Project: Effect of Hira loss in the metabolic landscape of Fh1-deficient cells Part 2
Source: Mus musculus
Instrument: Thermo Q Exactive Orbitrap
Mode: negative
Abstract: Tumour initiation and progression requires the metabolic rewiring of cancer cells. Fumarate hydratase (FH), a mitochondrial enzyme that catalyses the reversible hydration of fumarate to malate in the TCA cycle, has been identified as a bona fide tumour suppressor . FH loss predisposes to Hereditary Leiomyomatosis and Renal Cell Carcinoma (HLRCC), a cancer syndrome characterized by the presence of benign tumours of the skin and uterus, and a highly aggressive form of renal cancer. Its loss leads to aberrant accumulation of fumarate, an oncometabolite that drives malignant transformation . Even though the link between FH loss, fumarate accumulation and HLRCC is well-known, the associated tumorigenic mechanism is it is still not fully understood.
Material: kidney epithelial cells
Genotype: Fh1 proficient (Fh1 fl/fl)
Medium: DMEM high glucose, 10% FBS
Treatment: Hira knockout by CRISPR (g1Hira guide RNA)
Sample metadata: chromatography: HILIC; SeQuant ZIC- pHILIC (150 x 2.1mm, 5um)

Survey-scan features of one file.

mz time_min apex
89.025 4.90 1.4e6
189.040 4.90 1.0e6
166.054 4.92 6.3e6
148.044 4.96 3.0e7
203.067 4.96 1.8e6
149.047 4.96 1.6e6
319.077 4.96 1.1e6
169.098 4.98 2.3e6
404.188 4.98 1.1e6
170.997 5.02 1.1e6
166.054 5.04 6.4e6
89.025 5.06 1.3e6
91.022 5.27 3.7e6
203.083 5.30 1.3e7
414.171 5.30 1.6e6
166.054 5.36 5.8e6
91.022 5.36 3.7e6
89.025 5.38 1.1e6
130.087 5.40 1.2e6
283.264 5.44 1.7e6
101.061 5.48 9.0e6
93.035 5.48 2.2e6
171.139 5.48 2.1e6
166.054 5.51 6.3e6
101.061 5.63 8.9e6
151.026 5.63 2.8e6
89.025 5.65 1.1e6
166.054 5.78 6.6e6
243.062 5.84 1.0e6
91.022 5.95 3.6e6
89.025 5.95 1.2e6
157.123 5.97 3.5e6
129.092 6.03 1.5e6
116.072 6.07 2.4e7
94.981 6.07 1.6e6
237.125 6.10 4.6e6
166.054 6.12 7.0e6
124.122 6.16 8.7e6
166.054 6.20 6.8e6
91.022 6.20 3.6e6
121.030 6.20 1.3e6
93.035 6.22 2.3e6
101.061 6.24 8.8e6
129.092 6.31 1.6e6
105.019 6.33 1.1e6
101.061 6.37 9.3e6
89.025 6.37 1.1e6
151.061 6.41 3.7e6
80.917 6.49 1.4e6
230.987 6.54 1.1e6
78.919 6.58 1.5e6
166.054 6.60 6.7e6
114.056 6.62 1.9e7
91.022 6.62 3.6e6
80.917 6.62 1.7e6
78.919 6.64 1.6e6
135.030 6.81 5.1e6
93.035 6.85 2.3e6
166.054 6.87 6.6e6
91.022 6.87 3.6e6
171.139 6.96 2.2e6
129.092 6.96 1.5e6
129.092 7.19 1.4e6
89.025 7.25 1.2e6
87.045 7.33 1.6e6
367.106 7.42 1.6e6
89.025 7.42 1.5e6
215.033 7.46 9.5e7
96.970 7.46 1.2e7
179.056 7.46 3.1e6
156.043 7.46 1.2e6
170.997 7.46 1.2e6
87.045 7.52 1.3e6
238.025 7.58 1.1e6
96.970 7.63 1.6e7
248.054 7.63 3.0e6
208.935 7.65 1.0e6
94.925 7.67 1.3e6
180.067 7.69 2.0e7
246.057 7.69 8.3e6
169.098 7.69 3.0e6
218.040 7.69 1.6e6
216.043 7.71 4.3e6
92.928 7.73 1.8e6
196.065 7.73 1.1e6
98.967 7.79 5.8e6
94.925 7.79 1.4e6
96.970 7.88 1.7e7
157.037 7.90 4.0e6
98.967 7.98 6.4e6
96.970 8.00 1.8e7
96.970 8.11 1.9e7
128.035 8.13 7.3e6
117.019 8.13 2.1e6
93.035 8.17 1.6e6
92.928 8.17 1.5e6
87.045 8.17 1.5e6
217.048 8.19 8.3e7
287.052 8.19 2.4e6
89.025 8.21 1.4e6
